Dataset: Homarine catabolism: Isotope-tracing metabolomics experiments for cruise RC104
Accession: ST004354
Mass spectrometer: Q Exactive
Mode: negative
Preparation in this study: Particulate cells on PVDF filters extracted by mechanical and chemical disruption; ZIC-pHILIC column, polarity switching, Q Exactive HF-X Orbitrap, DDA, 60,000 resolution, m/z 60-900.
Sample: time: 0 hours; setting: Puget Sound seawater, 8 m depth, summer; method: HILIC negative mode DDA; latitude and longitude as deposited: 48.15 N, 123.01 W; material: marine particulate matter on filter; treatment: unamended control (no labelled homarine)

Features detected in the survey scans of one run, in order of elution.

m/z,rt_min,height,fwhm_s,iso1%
121.028,20.44,3.1e4,12,-
171.138,20.44,1.7e4,20,-
220.916,20.44,1.7e4,84,-
228.933,20.44,1.5e4,21,-
199.062,20.44,1.3e4,25,-
131.043,20.44,1.2e4,10,-
212.017,20.45,3.6e4,30,-
296.897,20.45,1.5e4,76,-
298.903,20.45,1.4e4,47,-
302.025,20.47,3.1e4,13,-
254.923,20.47,1.7e4,9,-
230.954,20.47,1.5e4,17,-
76.987,20.49,6.8e4,5,-
146.035,20.49,6.4e4,5,-
69.008,20.49,6.3e4,5,-
201.077,20.49,4.3e4,8,-
135.030,20.49,4.0e4,5,-
132.019,20.49,3.5e4,5,-
174.066,20.49,3.3e4,17,-
107.037,20.49,3.1e4,9,-
158.071,20.49,2.6e4,9,-
180.077,20.49,2.4e4,10,-
203.057,20.49,2.3e4,9,-
176.082,20.49,2.3e4,47,-
79.029,20.49,2.2e4,23,-
118.003,20.49,2.1e4,12,-
141.066,20.49,1.9e4,12,-
148.062,20.49,1.9e4,17,-
219.088,20.49,1.9e4,36,-
177.041,20.49,1.8e4,56,-
156.040,20.49,1.8e4,20,-
155.045,20.49,1.8e4,38,-
61.027,20.49,1.5e4,12,-
199.170,20.49,1.4e4,35,-
71.012,20.49,1.3e4,8,-
168.077,20.49,1.3e4,13,-
121.059,20.49,1.3e4,9,-
168.040,20.49,1.2e4,10,-
83.032,20.49,1.2e4,20,-
182.056,20.49,1.2e4,9,-
